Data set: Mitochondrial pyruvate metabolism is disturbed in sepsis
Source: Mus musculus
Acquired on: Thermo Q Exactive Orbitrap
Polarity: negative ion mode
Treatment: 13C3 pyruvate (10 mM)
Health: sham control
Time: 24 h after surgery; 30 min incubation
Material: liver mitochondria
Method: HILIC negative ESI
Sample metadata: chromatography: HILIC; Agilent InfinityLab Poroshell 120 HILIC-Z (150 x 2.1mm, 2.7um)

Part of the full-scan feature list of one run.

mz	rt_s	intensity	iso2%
322.131	1390	1.5e6	-
450.296	1390	5.4e5	-
261.152	1391	1.4e6	-
328.247	1391	9.6e5	-
580.433	1391	6.1e5	-
223.144	1391	5.1e6	-
354.062	1391	1.0e6	-
525.354	1391	1.0e6	-
354.282	1392	1.6e6	-
270.242	1393	5.5e6	-
172.134	1393	5.4e5	-
353.278	1394	7.4e6	-
201.113	1394	1.8e6	-
244.118	1394	1.6e6	-
224.148	1394	6.8e5	-
269.044	1394	6.3e5	-
325.175	1396	6.2e5	-
282.133	1397	3.7e6	-
225.100	1397	6.1e5	-
539.333	1397	4.8e5	-
194.082	1397	4.8e5	-
372.201	1398	9.8e5	-
271.154	1398	1.0e6	-
90.019	1400	6.4e6	-
315.118	1400	6.8e5	-
262.180	1400	8.7e5	-
180.103	1401	2.1e6	-
241.191	1402	8.6e5	-
210.113	1402	5.5e6	-
283.136	1402	5.3e5	-
301.211	1403	1.5e6	-
224.092	1403	1.2e6	-
99.009	1404	8.2e5	-
185.118	1404	6.9e5	-
314.195	1405	2.2e6	-
300.143	1405	1.2e6	-
244.154	1406	4.6e6	-
314.159	1406	1.3e6	-
99.009	1406	8.8e5	-
297.180	1408	4.7e5	-
251.115	1409	8.6e5	-
282.206	1409	1.2e6	-
99.009	1409	9.6e5	-
342.226	1409	9.6e5	-
139.076	1412	4.7e6	-
215.128	1412	4.2e6	-
258.170	1412	1.0e6	-
198.088	1412	7.0e5	-
283.238	1412	8.3e5	-
339.299	1413	1.3e6	-
399.321	1413	4.3e6	-
343.258	1413	2.6e6	-
379.294	1413	1.1e6	-
196.097	1416	2.0e6	-
344.261	1416	4.8e5	-
266.175	1417	1.3e7	-
206.118	1417	3.0e6	-
127.113	1417	1.6e6	-
223.082	1417	1.1e6	-
295.201	1417	7.4e5	-
329.206	1417	5.4e5	-
213.168	1417	1.0e6	-
238.108	1419	1.0e6	-
352.156	1420	1.0e6	-
340.210	1422	1.4e7	-
181.123	1422	5.0e5	-
284.112	1422	4.7e5	-
212.165	1423	8.1e6	-
168.139	1423	1.0e6	-
252.087	1423	6.0e5	-
316.166	1423	6.9e5	-
341.214	1424	2.7e6	-
343.185	1424	6.8e5	-
400.324	1425	1.0e6	-
208.097	1425	7.1e5	-
220.097	1427	2.1e6	-
224.165	1427	1.4e6	-
411.321	1427	1.1e6	-
99.009	1427	1.0e6	-
207.150	1427	2.9e6	-
129.092	1427	1.7e6	-
264.123	1428	1.4e6	-
270.133	1429	6.3e6	-
253.155	1429	2.9e6	-
276.136	1430	4.7e5	-
169.123	1431	1.0e6	-
141.092	1431	1.1e7	-
123.081	1431	1.4e6	-
287.196	1431	8.4e5	-
300.180	1432	8.9e6	-
213.113	1432	6.8e6	-
222.149	1432	2.7e6	-
285.253	1432	6.5e5	-
260.149	1432	5.8e6	-
274.128	1432	1.1e6	-
301.183	1434	1.6e6	-
299.232	1434	5.9e5	-
313.211	1434	2.8e6	-
243.178	1434	1.2e6	-
242.132	1435	1.6e6	-
242.175	1436	7.8e6	-
225.112	1436	6.1e5	-
224.092	1436	2.4e6	-
582.448	1437	6.4e5	-
483.306	1438	1.9e6	-
327.263	1438	1.0e6	-
241.155	1438	4.7e5	-
196.134	1438	6.1e6	-
192.139	1438	1.0e6	-
452.212	1439	3.4e6	-
140.108	1439	1.6e6	-
485.322	1439	1.3e6	-
471.306	1439	8.1e5	-
171.158	1439	1.5e6	-
305.134	1439	6.9e5	-
242.129	1439	6.9e5	-
483.270	1439	5.7e5	-
242.146	1440	2.6e6	-
242.150	1440	5.7e5	-
338.126	1440	4.7e5	-
243.136	1440	1.4e6	-
253.191	1440	6.1e5	-
507.268	1441	6.0e5	-
342.062	1442	4.9e6	-
198.149	1442	2.1e6	-
324.140	1442	1.8e6	-
272.149	1442	1.5e6	-
197.137	1442	7.3e5	-
239.147	1442	5.1e5	-
274.201	1442	2.1e6	-
355.258	1442	1.5e6	-
537.317	1442	1.4e6	-
557.344	1442	9.8e5	-
278.115	1442	5.5e5	-
97.066	1443	4.8e5	-
242.133	1444	2.8e6	-
209.066	1444	4.0e6	-
242.134	1444	2.6e6	-
270.206	1444	1.9e6	-
275.204	1444	4.7e5	-
354.190	1445	1.3e6	-
527.333	1445	5.9e5	-
283.173	1446	5.0e5	-
513.354	1446	9.8e5	-
280.154	1446	5.9e5	-
330.226	1447	1.8e6	-
270.086	1447	1.5e6	-
251.131	1447	5.9e5	-
269.087	1448	1.5e7	-
73.029	1448	4.6e6	-
281.185	1450	1.3e6	-
270.090	1451	1.3e6	-
271.084	1451	1.1e6	-
240.160	1451	1.2e7	-
199.133	1451	1.1e6	-
521.322	1452	1.4e6	-
497.358	1452	9.5e5	-
324.191	1452	6.5e5	-
509.322	1452	4.9e5	-
491.273	1453	8.3e5	-
226.138	1454	3.6e6	-
541.348	1454	1.1e6	-
226.131	1454	8.5e5	-
116.928	1454	1.2e7	-
469.291	1454	1.0e7	4
436.218	1454	7.8e6	-
297.180	1454	1.8e6	-
467.312	1454	1.4e6	-
322.131	1454	1.4e6	-
455.311	1454	1.2e6	-
388.195	1454	6.0e5	-
100.933	1455	1.1e7	-
270.170	1455	3.6e6	-
226.135	1455	1.8e6	-
226.179	1455	7.3e5	-
311.121	1455	7.2e5	-
438.214	1455	6.0e5	-
128.108	1455	4.6e6	-
226.150	1455	4.6e6	-
126.129	1456	1.9e6	-
226.138	1456	5.8e6	-
226.155	1456	9.8e5	-
229.151	1456	6.6e5	-
553.312	1456	5.7e5	-
450.233	1456	5.3e5	-
437.221	1457	1.3e6	-
326.159	1457	8.3e5	-
271.173	1457	6.0e5	-
75.034	1457	4.9e5	-
653.493	1457	4.8e5	-
475.278	1458	7.4e6	-
182.154	1458	2.7e6	-
525.354	1458	2.2e6	-
326.068	1458	2.1e6	-
523.338	1458	1.4e6	-
724.411	1458	4.9e5	-
580.433	1458	5.1e5	-
262.120	1459	1.2e6	-
540.336	1459	5.0e5	-
128.108	1459	4.3e6	-
